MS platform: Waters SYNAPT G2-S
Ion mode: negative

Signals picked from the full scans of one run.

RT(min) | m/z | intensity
10.40 | 754.382 | 8.3e2
10.40 | 774.492 | 7.0e2
10.40 | 112.986 | 6.3e2
10.40 | 987.648 | 6.3e2
10.40 | 680.375 | 6.0e2
10.40 | 840.575 | 5.4e2
10.40 | 727.363 | 4.3e2
10.42 | 279.232 | 2.8e3
10.42 | 299.259 | 2.4e3
10.42 | 317.212 | 1.4e3
10.42 | 619.420 | 6.8e2
10.42 | 419.255 | 6.7e2
10.42 | 664.379 | 5.0e2
10.42 | 600.422 | 4.8e2
10.42 | 808.501 | 4.7e2
10.42 | 612.327 | 4.3e2
10.42 | 760.476 | 4.1e2
10.43 | 592.360 | 4.3e3
10.43 | 532.339 | 1.7e3
10.43 | 537.374 | 1.6e3
10.43 | 341.205 | 1.4e3
10.43 | 580.325 | 8.8e2
10.43 | 686.358 | 4.4e2
10.43 | 586.314 | 4.1e2
10.46 | 351.220 | 3.5e3
10.46 | 477.300 | 7.6e2
10.46 | 635.438 | 6.5e2
10.46 | 1199.641 | 6.4e2
10.46 | 321.227 | 5.6e2
10.46 | 657.277 | 5.3e2
10.46 | 315.048 | 5.1e2
10.46 | 668.375 | 4.0e2
10.48 | 592.324 | 3.7e3
10.48 | 467.265 | 2.7e3
10.48 | 341.196 | 1.8e3
10.48 | 740.238 | 1.4e3
10.48 | 598.281 | 9.8e2
10.48 | 735.295 | 8.8e2
10.48 | 599.285 | 7.5e2
10.48 | 506.284 | 6.7e2
10.48 | 531.240 | 6.1e2
10.48 | 513.777 | 6.0e2
10.48 | 183.012 | 5.3e2
10.48 | 743.240 | 5.2e2
10.48 | 610.425 | 4.3e2
10.48 | 803.280 | 4.1e2
10.50 | 602.327 | 3.5e3
10.50 | 804.410 | 3.0e3
10.50 | 801.483 | 2.1e3
10.50 | 558.258 | 1.7e3
10.50 | 554.308 | 1.3e3
10.50 | 604.285 | 7.4e2
10.50 | 856.604 | 4.9e2
10.50 | 681.352 | 4.6e2
10.50 | 390.192 | 4.3e2
10.50 | 624.315 | 4.1e2
10.51 | 494.360 | 3.0e3
10.51 | 542.272 | 1.9e3
10.51 | 636.224 | 1.3e3
10.51 | 205.160 | 1.3e3
10.51 | 1095.587 | 1.0e3
10.51 | 407.187 | 7.8e2
10.51 | 763.400 | 6.0e2
10.51 | 353.219 | 5.8e2
10.51 | 474.168 | 5.5e2
10.53 | 634.370 | 3.8e3
10.53 | 739.235 | 2.7e3
10.53 | 712.400 | 1.1e3
10.53 | 474.315 | 6.3e2
10.53 | 241.012 | 5.1e2
10.55 | 494.323 | 4.0e3
10.55 | 564.329 | 3.8e3
10.55 | 927.519 | 1.4e3
10.55 | 624.423 | 1.4e3
10.55 | 609.423 | 1.4e3
10.55 | 416.280 | 9.3e2
10.55 | 441.219 | 9.1e2
10.55 | 564.401 | 7.9e2
10.55 | 648.349 | 5.5e2
10.55 | 600.385 | 5.3e2
10.55 | 600.555 | 4.9e2
10.55 | 697.248 | 4.8e2
10.55 | 872.525 | 4.6e2
10.55 | 474.108 | 4.3e2
10.57 | 365.269 | 2.7e3
10.57 | 462.298 | 2.6e3
10.57 | 373.202 | 2.3e3
10.57 | 696.280 | 1.4e3
10.57 | 409.235 | 1.3e3
10.57 | 662.462 | 5.2e2
10.57 | 741.235 | 4.8e2
10.58 | 464.314 | 2.1e3
10.58 | 216.854 | 1.4e3
10.58 | 632.356 | 1.1e3
10.58 | 522.390 | 6.0e2
10.58 | 474.377 | 5.9e2
10.58 | 492.304 | 4.9e2
10.58 | 690.397 | 4.1e2
10.60 | 299.259 | 3.6e3
10.60 | 269.248 | 1.9e3
